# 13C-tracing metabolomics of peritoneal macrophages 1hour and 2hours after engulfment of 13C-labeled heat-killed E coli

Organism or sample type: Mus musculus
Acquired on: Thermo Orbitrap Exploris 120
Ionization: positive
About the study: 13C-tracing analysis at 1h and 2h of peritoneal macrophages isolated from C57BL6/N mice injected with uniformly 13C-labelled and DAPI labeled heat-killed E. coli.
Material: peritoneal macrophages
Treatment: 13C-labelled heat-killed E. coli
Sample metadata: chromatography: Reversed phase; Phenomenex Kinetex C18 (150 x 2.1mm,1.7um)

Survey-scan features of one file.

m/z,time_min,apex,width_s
213.600,2.07,1.2e5,2
411.189,2.07,1.0e5,2
376.306,2.07,9.7e4,2
841.420,2.07,9.0e4,1
451.299,2.07,8.1e4,2
623.388,2.07,7.6e4,2
398.327,2.07,1.2e6,2
767.435,2.07,1.8e5,1
419.241,2.07,1.4e5,2
192.138,2.07,1.3e5,2
414.285,2.07,8.7e4,1
397.258,2.07,7.9e4,2
285.133,2.07,7.7e4,1
342.373,2.07,2.7e5,5
341.196,2.07,2.2e5,1
255.232,2.07,1.4e5,6
601.375,2.07,1.1e5,2
302.305,2.08,1.3e6,2
425.215,2.08,2.1e5,9
557.348,2.08,1.8e5,2
579.361,2.08,1.3e5,2
272.295,2.08,1.1e5,4
371.327,2.08,7.2e5,2
393.309,2.08,3.7e5,2
225.196,2.08,2.1e5,2
470.324,2.08,1.3e5,1
225.149,2.08,8.4e4,1
513.322,2.09,3.6e5,2
535.335,2.09,2.8e5,2
493.346,2.09,1.7e5,2
299.183,2.09,1.0e5,2
515.800,2.09,9.7e4,2
386.327,2.09,7.9e5,2
113.071,2.09,5.5e5,3
491.309,2.09,3.7e5,2
329.005,2.09,3.0e5,1
327.008,2.09,2.5e5,2
311.185,2.09,8.8e4,2
331.002,2.09,8.5e4,2
199.180,2.09,8.2e4,5
474.358,2.10,1.8e5,2
447.283,2.10,1.3e5,2
493.787,2.10,9.7e4,2
471.774,2.10,8.6e4,2
258.279,2.10,6.1e5,3
469.296,2.10,3.0e5,2
398.241,2.10,2.9e5,1
449.760,2.10,1.3e5,2
393.286,2.11,6.8e5,2
545.286,2.11,2.8e5,4
376.260,2.11,2.3e5,2
767.434,2.11,2.1e5,1
913.477,2.11,1.5e5,2
421.317,2.11,1.2e5,2
380.256,2.11,1.2e5,3
593.406,2.11,9.7e4,2
832.506,2.11,8.8e4,2
109.298,2.11,8.0e4,2
714.494,2.11,7.6e5,2
362.236,2.11,4.1e5,2
811.669,2.11,3.1e5,19
541.346,2.11,2.3e5,1
571.393,2.11,1.9e5,2
572.358,2.11,1.5e5,2
488.301,2.11,1.3e5,3
788.479,2.11,1.1e5,2
108.060,2.11,1.1e5,1
135.079,2.11,7.8e4,2
505.107,2.11,7.7e4,2
867.372,2.11,1.4e6,2
281.138,2.11,1.0e6,3
446.254,2.11,6.6e5,3
397.201,2.11,4.5e5,2
255.582,2.11,4.2e5,2
549.380,2.11,4.1e5,1
295.118,2.11,4.0e5,2
119.085,2.11,3.9e5,2
94.600,2.11,3.6e5,1
462.249,2.11,3.4e5,2
476.265,2.11,2.9e5,2
501.296,2.11,2.7e5,2
515.137,2.11,2.5e5,1
119.086,2.11,2.5e5,1
540.307,2.11,2.4e5,2
94.050,2.11,2.4e5,1
473.265,2.11,2.4e5,3
667.469,2.11,2.3e5,2
407.847,2.11,2.1e5,16
235.069,2.11,2.0e5,2
299.149,2.11,1.8e5,2
531.275,2.11,1.8e5,1
172.170,2.11,1.7e5,1
94.712,2.11,1.7e5,2
573.168,2.11,1.7e5,2
444.239,2.11,1.6e5,2
527.275,2.11,1.5e5,2
542.324,2.11,1.4e5,2
276.096,2.11,1.2e5,2
80.037,2.11,1.2e5,7
256.582,2.11,1.2e5,2
